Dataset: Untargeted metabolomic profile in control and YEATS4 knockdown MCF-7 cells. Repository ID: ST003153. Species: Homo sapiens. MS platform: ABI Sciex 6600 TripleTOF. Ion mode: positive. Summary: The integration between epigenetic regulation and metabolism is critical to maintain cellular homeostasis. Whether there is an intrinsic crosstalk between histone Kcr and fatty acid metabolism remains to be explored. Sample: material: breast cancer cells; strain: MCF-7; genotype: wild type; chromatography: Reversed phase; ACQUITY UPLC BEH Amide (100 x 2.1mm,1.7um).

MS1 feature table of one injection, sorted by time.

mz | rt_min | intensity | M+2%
236.041 | 3.09 | 2.5e3 | -
312.031 | 3.09 | 2.0e3 | -
133.035 | 3.09 | 1.9e3 | -
214.058 | 3.09 | 1.4e3 | -
148.047 | 3.10 | 1.0e4 | -
286.213 | 3.13 | 4.0e3 | -
254.127 | 3.13 | 2.0e3 | -
509.393 | 3.13 | 1.3e3 | -
152.075 | 3.14 | 5.0e3 | -
249.135 | 3.14 | 1.9e3 | -
360.288 | 3.15 | 3.9e3 | -
266.119 | 3.15 | 2.7e3 | -
358.273 | 3.16 | 2.8e3 | -
393.301 | 3.16 | 1.3e3 | -
89.044 | 3.17 | 2.2e3 | -
260.079 | 3.20 | 1.4e3 | -
275.153 | 3.22 | 9.0e3 | -
228.106 | 3.22 | 1.7e3 | -
274.212 | 3.23 | 1.1e4 | -
112.053 | 3.23 | 9.3e3 | -
124.028 | 3.23 | 5.8e3 | -
447.244 | 3.23 | 4.1e3 | -
469.226 | 3.23 | 1.9e3 | -
250.089 | 3.23 | 1.6e3 | -
492.305 | 3.23 | 1.5e3 | -
262.991 | 3.24 | 3.1e3 | -
457.418 | 3.24 | 1.4e3 | -
254.111 | 3.28 | 4.6e3 | -
169.139 | 3.28 | 1.7e3 | -
360.287 | 3.28 | 1.7e3 | -
302.208 | 3.28 | 1.7e3 | -
377.160 | 3.29 | 3.8e3 | 6
107.052 | 3.30 | 2.0e3 | -
267.144 | 3.31 | 1.5e3 | -
317.123 | 3.33 | 8.2e3 | -
120.084 | 3.33 | 2.4e3 | -
340.199 | 3.34 | 2.0e3 | -
332.257 | 3.35 | 9.4e3 | -
272.195 | 3.35 | 3.6e3 | -
233.136 | 3.36 | 2.2e3 | -
201.119 | 3.39 | 3.9e3 | -
157.022 | 3.39 | 3.8e3 | -
282.178 | 3.39 | 1.8e3 | -
302.208 | 3.40 | 6.1e3 | -
367.069 | 3.40 | 4.2e3 | -
328.150 | 3.40 | 3.9e3 | -
330.240 | 3.40 | 2.6e3 | -
323.003 | 3.40 | 1.7e3 | -
314.158 | 3.40 | 1.5e3 | -
327.154 | 3.41 | 1.4e4 | 5
127.101 | 3.41 | 1.0e4 | -
159.033 | 3.41 | 5.2e3 | -
395.194 | 3.41 | 2.9e3 | -
575.149 | 3.41 | 2.5e3 | 10
404.157 | 3.41 | 2.0e3 | -
217.114 | 3.41 | 2.0e3 | -
566.288 | 3.41 | 1.8e3 | -
537.191 | 3.41 | 1.8e3 | -
357.202 | 3.41 | 1.6e3 | -
80.051 | 3.42 | 2.5e3 | -
78.036 | 3.42 | 1.5e3 | -
180.108 | 3.44 | 3.3e3 | -
208.177 | 3.44 | 2.1e3 | -
338.981 | 3.45 | 6.1e3 | -
214.961 | 3.45 | 4.1e3 | -
314.103 | 3.48 | 2.5e3 | -
243.142 | 3.48 | 2.4e3 | -
129.106 | 3.49 | 2.5e3 | -
442.136 | 3.49 | 1.6e3 | -
180.984 | 3.50 | 4.3e3 | -
190.019 | 3.51 | 1.4e4 | 8
135.034 | 3.51 | 1.4e4 | -
250.034 | 3.51 | 6.7e3 | -
240.996 | 3.51 | 5.2e3 | -
110.038 | 3.51 | 3.6e3 | -
414.970 | 3.51 | 3.3e3 | -
296.161 | 3.51 | 3.2e3 | -
303.117 | 3.51 | 1.9e3 | -
257.977 | 3.51 | 1.9e3 | -
102.971 | 3.51 | 1.6e3 | -
296.968 | 3.51 | 1.3e3 | -
146.032 | 3.55 | 1.0e4 | -
258.180 | 3.55 | 6.7e3 | -
170.123 | 3.55 | 4.0e3 | -
753.479 | 3.55 | 2.3e3 | 14
524.319 | 3.56 | 8.0e3 | -
124.028 | 3.56 | 6.8e3 | -
134.031 | 3.56 | 6.0e3 | -
210.117 | 3.56 | 3.8e3 | -
88.024 | 3.56 | 3.0e3 | -
160.081 | 3.57 | 5.8e3 | -
286.986 | 3.58 | 6.3e3 | -
120.084 | 3.58 | 1.6e3 | -
666.463 | 3.60 | 1.7e3 | -
266.099 | 3.61 | 7.1e3 | -
144.070 | 3.61 | 4.9e3 | -
235.102 | 3.61 | 3.9e3 | -
217.091 | 3.61 | 3.7e3 | -
148.065 | 3.61 | 3.3e3 | -
261.117 | 3.61 | 3.0e3 | -
